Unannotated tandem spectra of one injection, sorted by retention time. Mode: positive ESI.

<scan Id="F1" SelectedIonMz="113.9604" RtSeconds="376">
<mz>72.9372 79.0542 69.0700 96.0772 90.9450 97.0605 113.9604 72.0809 68.0497 70.0653 67.0544 86.0587 55.0546 71.0857 71.0493 86.0951</mz>
<i>1000 758 475 421 302 166 118 70 55 54 48 47 41 38 36 33</i>
</scan>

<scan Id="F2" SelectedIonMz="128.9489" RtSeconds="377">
<mz>128.9488 55.9347 69.0700 83.0849 55.0546 87.9426 69.9341 105.9504 123.9639 73.0649 111.0764 88.9664 112.1080 70.9420 70.9580 57.0702 69.0337 88.9505</mz>
<i>1000 912 650 589 509 393 356 332 182 138 126 122 97 97 80 74 64 53</i>
</scan>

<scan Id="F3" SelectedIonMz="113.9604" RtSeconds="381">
<mz>72.9372 79.0542 69.0700 96.0772 90.9450 97.0606 113.9603 86.0588 72.0809 67.0544 68.0497 55.0546 71.0856 86.0951</mz>
<i>1000 599 455 401 278 184 89 82 69 66 63 51 51 50</i>
</scan>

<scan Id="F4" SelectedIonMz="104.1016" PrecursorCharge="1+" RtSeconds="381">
<mz>104.1016 60.0811 58.0654 97.0033 78.9970 60.9867 98.9989</mz>
<i>1000 278 130 20 11 8 6</i>
</scan>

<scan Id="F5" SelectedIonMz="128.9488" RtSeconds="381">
<mz>55.9348 128.9489 69.0701 83.0849 55.0546 69.9341 87.9426 105.9504 123.9638 73.0649 111.0764 88.9664 70.9420 112.1079 70.9580 57.0702 84.0432 86.0588</mz>
<i>1000 956 535 446 404 387 385 338 180 160 106 106 99 73 73 60 45 41</i>
</scan>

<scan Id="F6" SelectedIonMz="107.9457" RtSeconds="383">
<mz>80.0494 71.9294 107.9456 89.9372 72.9372 90.9450 93.0538 53.0390 92.0549 56.9651 106.0687 96.0408 67.0544 79.0542 93.0504 100.0722 93.9117 79.9705</mz>
<i>1000 992 972 758 269 71 67 58 55 44 35 32 29 28 26 24 22 22</i>
</scan>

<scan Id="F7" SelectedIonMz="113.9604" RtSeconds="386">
<mz>72.9372 79.0542 69.0700 96.0772 90.9450 97.0605 113.9603 68.0496 86.0951 67.0544 86.0587 71.0856 72.0809 55.0546</mz>
<i>1000 528 435 337 213 129 107 66 59 49 44 39 38 36</i>
</scan>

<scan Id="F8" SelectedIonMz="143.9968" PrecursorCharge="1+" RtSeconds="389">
<mz>116.9684 98.0669 84.9584 58.9429 114.9528 98.0557 115.9606 85.0271 57.9351 84.0795 117.9762 69.0700 88.0737 84.0431 120.9623 98.0920 75.9454 74.0600</mz>
<i>1000 578 550 244 194 176 153 145 143 123 123 115 111 97 96 94 92 89</i>
</scan>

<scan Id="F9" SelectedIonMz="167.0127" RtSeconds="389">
<mz>84.9584 108.0396 150.0913 70.0653 84.0795 72.0809 102.9649 96.0408 149.1073 125.9844 98.0557 132.0799 143.9967</mz>
<i>1000 982 937 288 190 117 94 51 39 38 33 33 26</i>
</scan>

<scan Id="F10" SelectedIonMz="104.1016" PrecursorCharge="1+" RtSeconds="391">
<mz>104.1016 60.0811 58.0655 97.0033 78.9971 59.0733</mz>
<i>1000 269 111 13 8 6</i>
</scan>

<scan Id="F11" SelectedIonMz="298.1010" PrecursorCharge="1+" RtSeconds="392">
<mz>298.1009 239.0637 223.0688 280.0902 266.0747 255.0951 248.0642 152.0567 164.0317 84.9585 216.0377 249.0476 221.0532 207.0376 153.0397 196.0581 238.0688 206.0424</mz>
<i>1000 583 552 245 220 112 93 83 72 54 54 47 47 36 32 31 17 16</i>
</scan>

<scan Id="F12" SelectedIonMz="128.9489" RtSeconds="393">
<mz>128.9489 55.9348 83.0849 87.9426 105.9505 55.0546 69.0701 69.9342 123.9639 88.9665 70.9419 84.0796 112.1079 111.0764 69.0337 57.0702 70.9580 87.0785</mz>
<i>1000 828 394 352 310 290 281 277 146 125 86 86 81 80 70 59 59 57</i>
</scan>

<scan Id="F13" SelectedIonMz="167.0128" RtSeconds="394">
<mz>84.9585 108.0396 150.0914 84.0796 70.0653 102.9650 72.0809 125.9844 96.0408 149.1075 132.0798</mz>
<i>1000 550 540 207 191 80 77 39 31 24 24</i>
</scan>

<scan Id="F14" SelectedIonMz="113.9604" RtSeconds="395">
<mz>72.9372 79.0542 69.0700 96.0772 90.9450 113.9604 97.0605 72.0809 68.0497 67.0544 55.0546 86.0951 55.0182 71.0857</mz>
<i>1000 455 352 324 219 122 98 67 60 58 48 44 35 26</i>
</scan>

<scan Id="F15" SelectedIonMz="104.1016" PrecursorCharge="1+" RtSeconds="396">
<mz>104.1016 60.0811 58.0655 97.0033 78.9971 60.9868 59.0732</mz>
<i>1000 229 118 20 8 5 5</i>
</scan>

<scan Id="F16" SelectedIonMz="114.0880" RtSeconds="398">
<mz>114.0880 72.9372 79.0542 69.0700 96.0772 90.9450 97.0605 68.0497 71.0856 55.0182 86.0952 70.0653 55.0546 72.0809 71.0493 67.0544</mz>
<i>1000 252 122 96 73 51 23 16 10 9 8 7 6 6 6 5</i>
</scan>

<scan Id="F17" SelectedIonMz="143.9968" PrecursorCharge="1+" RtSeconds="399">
<mz>98.0669 116.9684 84.9584 126.0895 98.0556 69.0700 84.0795 98.0921 58.9429 88.0737 114.9529 60.0446 84.0432 115.9607 69.0336 120.9621 117.9761 126.9656</mz>
<i>1000 833 812 489 271 207 167 151 140 140 119 112 102 97 86 81 79 78</i>
</scan>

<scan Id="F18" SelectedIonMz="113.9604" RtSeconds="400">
<mz>72.9372 79.0542 96.0772 69.0701 90.9450 97.0606 113.9604 68.0497 72.0809 86.0951 55.0546 67.0544 71.0493 71.0857</mz>
<i>1000 424 322 311 207 106 99 50 46 43 40 29 28 28</i>
</scan>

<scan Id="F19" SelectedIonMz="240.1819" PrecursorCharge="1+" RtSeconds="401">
<mz>70.0653 112.0828 240.1819 84.0796 72.0809</mz>
<i>1000 591 193 22 22</i>
</scan>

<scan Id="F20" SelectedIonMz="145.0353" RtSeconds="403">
<mz>122.0166 86.0952 84.9585 128.1051 121.9634 99.0397 72.0445 97.0034 62.9293 85.0271 56.9651 71.0493 69.0700 78.9970 93.0332 75.0261 83.0121 69.0337</mz>
<i>1000 440 236 184 166 142 63 61 60 49 49 45 41 41 39 37 33 33</i>
</scan>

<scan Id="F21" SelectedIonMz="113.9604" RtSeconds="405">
<mz>72.9372 79.0542 69.0700 96.0772 90.9450 113.9603 97.0605 86.0951 72.0809 67.0544 68.0496 55.0546 55.0182 71.0856</mz>
<i>1000 389 292 278 136 135 87 62 59 52 44 43 34 24</i>
</scan>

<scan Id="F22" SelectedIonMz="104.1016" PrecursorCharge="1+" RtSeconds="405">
<mz>104.1016 60.0811 58.0655 97.0034 78.9970 60.9868</mz>
<i>1000 233 118 11 7 5</i>
</scan>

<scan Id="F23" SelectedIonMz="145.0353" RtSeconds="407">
<mz>122.0165 86.0951 84.9584 121.9635 128.1051 99.0397 118.0617 97.0034 69.0701 62.9293 71.0492 127.0370 72.0445 93.0332 56.9651 95.0204 85.0272 86.0588</mz>
<i>1000 323 228 153 152 132 81 73 63 50 48 46 43 41 40 36 35 31</i>
</scan>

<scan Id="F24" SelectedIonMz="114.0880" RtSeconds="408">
<mz>114.0880 72.9372 79.0542 69.0701 96.0772 90.9451 97.0605 68.0497 86.0951 55.0546 71.0857 72.0809 67.0545 82.0645 71.0493 70.0653 55.0183</mz>
<i>1000 230 102 89 87 48 23 13 12 9 8 8 8 7 7 5 5</i>
</scan>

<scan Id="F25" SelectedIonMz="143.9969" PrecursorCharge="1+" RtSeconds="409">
<mz>84.9585 116.9684 98.0669 85.0272 114.9529 58.9430 98.0558 69.0701 70.0653 74.0601 60.0447 117.9762 120.9623 84.0795 132.9659 102.9650 85.0635 88.0737</mz>
<i>1000 929 543 256 255 211 178 151 142 141 136 127 118 108 106 99 90 89</i>
</scan>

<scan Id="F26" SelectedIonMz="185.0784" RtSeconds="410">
<mz>185.0784 116.9684 114.9529 115.9606 84.9584 117.9762 161.9695 132.9659 72.0809 153.1021 74.9376 58.9429 84.0795 143.9591 98.9569 139.9878 70.0653 128.0342</mz>
<i>1000 669 622 355 301 286 194 191 134 130 102 89 89 87 72 70 66 63</i>
</scan>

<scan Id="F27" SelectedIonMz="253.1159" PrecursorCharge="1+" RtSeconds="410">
<mz>153.0998 253.1158 137.0458 84.0795 72.0809 86.0952 70.0653 184.0734 229.9277 226.8933 208.8829 100.0713 208.9836 209.1285 81.0693 194.0925</mz>
<i>1000 856 427 60 50 46 37 32 30 29 28 27 27 23 23 21</i>
</scan>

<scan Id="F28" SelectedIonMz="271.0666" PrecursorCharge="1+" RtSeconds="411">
<mz>62.9820 271.0665 253.0559 191.0814 70.0653 72.0809 100.0713 113.9604 84.0795</mz>
<i>1000 792 148 39 29 28 26 25 21</i>
</scan>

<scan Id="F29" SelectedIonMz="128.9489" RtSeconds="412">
<mz>55.9348 128.9489 83.0849 69.0701 105.9504 69.9341 87.9426 55.0546 123.9639 88.9664 112.1079 84.0796 73.0649 58.0655 70.9419 69.0337 84.0877 111.0764</mz>
<i>1000 997 442 356 337 327 321 299 231 202 148 117 90 84 78 77 75 73</i>
</scan>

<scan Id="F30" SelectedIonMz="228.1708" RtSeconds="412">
<mz>228.1706 130.0853 70.0653 210.0953 84.0432 182.1005 71.0686 116.0672 117.0705 85.0465 100.0713 84.0796 72.0445 181.0971 90.9740 64.9776 196.1445 98.0558</mz>
<i>1000 550 511 510 334 307 285 273 248 213 54 50 42 39 32 28 27 20</i>
</scan>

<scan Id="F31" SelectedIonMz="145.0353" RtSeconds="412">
<mz>122.0166 86.0951 84.9585 121.9635 99.0397 128.1050 97.0034 71.0493 78.9970 62.9293 87.0785 69.0700 85.0271 98.9821 86.0587 117.0665 69.0336 56.9651</mz>
<i>1000 271 211 154 121 96 81 69 53 50 48 45 45 34 34 34 30 29</i>
</scan>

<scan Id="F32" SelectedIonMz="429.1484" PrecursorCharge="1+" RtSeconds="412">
<mz>429.1479 244.0791 226.0685 208.0580 293.0482 84.0795 138.0550 166.0474 70.0653 148.0368 167.0313</mz>
<i>1000 388 265 45 13 11 10 10 9 9 8</i>
</scan>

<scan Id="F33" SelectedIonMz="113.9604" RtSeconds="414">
<mz>72.9372 79.0542 69.0700 96.0772 90.9450 97.0605 113.9603 68.0497 72.0808 67.0544 55.0546 86.0951 84.0796</mz>
<i>1000 502 312 309 201 122 97 52 51 49 45 34 27</i>
</scan>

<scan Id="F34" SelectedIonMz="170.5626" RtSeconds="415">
<mz>95.0457 55.0182 56.9651 146.0125 164.0230 67.0544 128.0000 128.9489 139.0430 124.0739 57.0702 148.0483 83.9745 90.0523 69.0700 159.0546 168.0332 146.9613</mz>
<i>1000 977 946 742 550 452 437 358 240 229 226 223 198 190 182 181 167 152</i>
</scan>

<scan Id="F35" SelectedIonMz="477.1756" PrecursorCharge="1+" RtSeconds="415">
<mz>276.0755 477.1754 258.0649 146.0125 218.0700 164.0230 459.1649 228.0542 347.1125 128.0000 200.0593 294.0858 210.0437 388.1277 411.1443 174.0075 236.0806 155.9967</mz>
<i>1000 662 376 338 302 284 250 174 129 126 115 55 52 49 44 43 39 39</i>
</scan>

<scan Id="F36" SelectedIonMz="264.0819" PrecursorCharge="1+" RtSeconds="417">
<mz>264.0819 134.0179 246.0714 216.0607 190.0087 152.0299 162.0139 192.0611 117.0252 62.9820 144.0032 206.0768 84.0796 208.0194 72.0810 86.0951 202.0820</mz>
<i>1000 410 308 155 70 26 23 20 17 14 14 13 11 11 10 9 8</i>
</scan>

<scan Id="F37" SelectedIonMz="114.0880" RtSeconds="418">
<mz>114.0880 72.9372 79.0542 69.0701 96.0772 90.9450 97.0605 55.0546 86.0952 72.0809 68.0497 67.0544 71.0857 55.0182</mz>
<i>1000 227 111 75 69 48 20 13 13 12 11 7 7 5</i>
</scan>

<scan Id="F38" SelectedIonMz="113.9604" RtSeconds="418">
<mz>72.9372 79.0542 69.0701 96.0772 90.9450 97.0605 113.9604 68.0497 72.0809 55.0546 67.0544 86.0951 70.0653</mz>
<i>1000 452 301 296 203 113 109 41 40 35 32 24 24</i>
</scan>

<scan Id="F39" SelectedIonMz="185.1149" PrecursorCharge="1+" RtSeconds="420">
<mz>185.1148 114.0880 98.0921 116.9685 114.9529 72.0809 126.0895 84.9585 115.9607 132.9659 157.1335 161.9696 117.9762 72.0445 143.1179 70.0653 153.1022 84.0795</mz>
<i>1000 611 355 317 307 300 259 190 190 137 133 132 130 116 106 101 84 69</i>
</scan>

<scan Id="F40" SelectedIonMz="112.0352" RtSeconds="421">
<mz>112.0352 70.0653 94.0253 89.0000 56.9652 70.9419 98.0030 67.0545 84.0796 70.9580 94.0617 107.0081 56.0499 88.9504 68.0497 84.0432 69.0700 95.0092</mz>
<i>1000 155 106 76 60 59 45 30 28 27 25 23 23 18 16 15 15 11</i>
</scan>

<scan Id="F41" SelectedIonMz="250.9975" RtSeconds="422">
<mz>223.0026 241.0131 179.0128 56.9651 197.0233 194.9839 204.9921 213.0183 184.9996 212.9944 195.0079 161.0022 166.9889 246.0188 86.0951 146.0602 72.0809 167.0126</mz>
<i>1000 639 606 173 155 124 60 57 53 49 41 39 29 28 26 22 22 20</i>
</scan>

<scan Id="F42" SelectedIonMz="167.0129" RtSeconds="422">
<mz>140.0342 84.9585 122.0210 104.0077 94.0253 112.0352 121.0370</mz>
<i>1000 174 148 50 46 27 24</i>
</scan>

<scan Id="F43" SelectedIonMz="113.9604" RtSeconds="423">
<mz>72.9373 79.0543 69.0701 96.0773 90.9451 113.9604 97.0605 72.0809 68.0497 55.0546 71.0857 86.0952 67.0544 55.0183 71.0494</mz>
<i>1000 520 308 289 190 136 122 71 59 45 39 38 36 26 25</i>
</scan>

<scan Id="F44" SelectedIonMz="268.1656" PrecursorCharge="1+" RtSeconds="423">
<mz>268.1655 114.0880 72.0809 250.1550 149.1074 137.0710 136.0618 72.0445 155.0815 155.1179 95.0569 100.0712 70.0653 197.1284 208.1444 169.1336 60.0447 84.0796</mz>
<i>1000 409 203 193 151 112 73 65 54 40 33 29 26 25 22 21 20 19</i>
</scan>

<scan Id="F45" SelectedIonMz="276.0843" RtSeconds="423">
<mz>276.0842 208.8830 176.0682 252.8728 226.8934 180.8881 258.0736 197.8907 123.0026 90.9740 184.0732 84.0796 86.0951 72.9372 190.8726 70.0653 152.0706 179.8801</mz>
<i>1000 273 253 252 240 108 97 90 43 39 31 25 24 23 22 20 20 19</i>
</scan>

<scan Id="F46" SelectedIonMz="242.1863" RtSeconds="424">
<mz>242.1862 225.1597 141.1022 84.0796 197.1648 86.0952 113.1031 112.0716 200.1392 152.1434 85.0384 198.1602 72.0809 129.1003 183.1129 113.0305 114.0880 169.0971</mz>
<i>1000 954 304 261 180 174 170 113 106 88 87 82 76 75 57 55 45 44</i>
</scan>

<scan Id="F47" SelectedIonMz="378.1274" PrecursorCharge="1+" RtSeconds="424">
<mz>378.1271 231.0740 249.0845 86.0951 104.1015 319.0555 84.0796 360.1162 332.1215 100.0713 70.0653 136.0618 72.0809 184.0733 170.0423 171.1492 152.0319 114.0880</mz>
<i>1000 173 163 28 27 27 25 23 21 20 15 15 14 13 12 12 10 9</i>
</scan>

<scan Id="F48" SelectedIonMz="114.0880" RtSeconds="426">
<mz>114.0880 72.9372 79.0542 69.0701 96.0772 90.9450 97.0605 68.0497 72.0809 86.0950 67.0544 55.0182 71.0493</mz>
<i>1000 240 111 83 75 43 24 15 15 9 7 7 6</i>
</scan>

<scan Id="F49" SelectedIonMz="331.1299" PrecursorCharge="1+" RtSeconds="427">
<mz>331.1297 267.1315 139.0842 169.0372 196.0945 100.0713 86.0952 84.0796 72.0809 70.0653 184.0731 64.9776 114.0881 316.1062 314.1501 249.1210 129.1004</mz>
<i>1000 808 416 189 102 73 70 59 48 40 29 29 25 21 21 18 17</i>
</scan>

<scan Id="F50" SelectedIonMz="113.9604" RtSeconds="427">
<mz>72.9372 79.0542 96.0772 69.0701 90.9450 113.9604 97.0606 68.0497 55.0546 67.0544 86.0587 71.0857 72.0809 86.0951</mz>
<i>1000 464 297 265 206 123 107 83 41 31 27 27 25 22</i>
</scan>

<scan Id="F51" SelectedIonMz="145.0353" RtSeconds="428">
<mz>122.0166 86.0951 84.9584 121.9635 99.0397 128.1052 97.0033 78.9970 145.0353 135.0066 86.0588 62.9293 98.9823 93.0332 127.0370 56.9651 69.0701 104.0033</mz>
<i>1000 195 151 122 72 60 59 44 36 36 33 31 31 31 28 27 25 24</i>
</scan>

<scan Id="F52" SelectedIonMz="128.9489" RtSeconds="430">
<mz>55.9348 128.9489 84.0796 83.0849 105.9504 69.0700 55.0546 69.9341 87.9426 123.9639 88.9665 112.1079 84.0877 73.0649 70.9580 70.9420 111.0763 88.9504</mz>
<i>1000 951 591 540 449 397 384 349 311 289 211 154 131 110 103 81 71 71</i>
</scan>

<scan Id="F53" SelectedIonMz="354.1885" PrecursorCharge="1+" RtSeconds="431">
<mz>337.1617 294.1559 114.0880 72.0809 103.0700 267.1690 153.0771 70.0653 320.1352 100.0712 311.1826 84.0795 278.1247 235.1189 72.0445 198.1601 112.0715 59.0495</mz>
<i>1000 596 561 239 226 194 182 175 149 123 111 110 99 84 83 78 75 73</i>
</scan>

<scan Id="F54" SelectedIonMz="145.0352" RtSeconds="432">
<mz>118.0616 122.0166 84.9585 86.0951 121.9635 99.0397 91.0516 62.0818</mz>
<i>1000 312 64 49 40 36 24 21</i>
</scan>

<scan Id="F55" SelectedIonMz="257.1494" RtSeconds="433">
<mz>257.1494 99.0873 225.1232 239.1389 140.0682 141.0546 127.0347 179.1178 207.1127 85.0748 82.0645 70.0653 165.1022 72.0809 84.0795 193.0971 153.1022 147.0917</mz>
<i>1000 594 358 319 175 136 92 91 60 48 48 45 44 43 42 37 36 36</i>
</scan>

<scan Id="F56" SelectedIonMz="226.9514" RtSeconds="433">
<mz>90.9740 195.1128 177.1022 149.1073 123.0889 158.9640 70.0653 99.0873 153.1022 167.1179 135.0905 209.1285 84.0432 116.0671 84.0796 72.0809 167.0815 100.0712</mz>
<i>1000 471 142 112 100 92 64 58 50 50 38 36 33 32 29 27 26 25</i>
</scan>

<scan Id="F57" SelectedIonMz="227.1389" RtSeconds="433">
<mz>90.9740 227.1390 195.1128 177.1023 149.1074 123.0890 158.9641 70.0653 99.0874 153.1023 167.1180 209.1284 116.0673 84.0796 86.0952 84.0432 135.0908 151.1230</mz>
<i>1000 738 497 146 114 110 82 68 68 58 53 43 43 34 34 34 33 28</i>
</scan>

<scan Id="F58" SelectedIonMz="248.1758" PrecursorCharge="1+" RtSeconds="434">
<mz>248.1757 135.0907 114.0880 72.0809 72.0445 124.0852 100.0712 60.0447 84.9584 125.0884 104.1017 70.0653 84.0796 86.0951 101.0546 177.1024 186.1107</mz>
<i>1000 239 157 118 38 16 15 15 11 11 9 9 8 8 5 5 5</i>
</scan>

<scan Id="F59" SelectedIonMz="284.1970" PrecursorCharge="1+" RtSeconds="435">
<mz>284.1968 171.1127 114.0880 72.0809 100.0712 84.0795 70.0653 185.1284 139.0866 252.1704 86.0951 122.0573 72.0445 198.1600 58.0655 252.1815 104.1016 249.0867</mz>
<i>1000 215 118 116 73 55 51 48 41 39 35 32 31 22 22 19 18 18</i>
</scan>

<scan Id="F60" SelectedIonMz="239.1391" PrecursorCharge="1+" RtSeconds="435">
<mz>239.1391 161.1073 207.1128 189.1023 221.1285 149.1074 89.0578 179.1180 163.1230 165.1024 155.0703 84.0796 151.0868 111.0876 72.0809 70.0653 133.0850 123.0889</mz>
<i>1000 459 347 194 156 109 63 41 30 20 19 19 19 18 16 15 15 15</i>
</scan>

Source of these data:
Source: Caenorhabditis elegans
Acquired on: Q Exactive HF
This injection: material: worm body (endo-metabolome); method: positive ion mode; genotype: cest-33 mutant
Title: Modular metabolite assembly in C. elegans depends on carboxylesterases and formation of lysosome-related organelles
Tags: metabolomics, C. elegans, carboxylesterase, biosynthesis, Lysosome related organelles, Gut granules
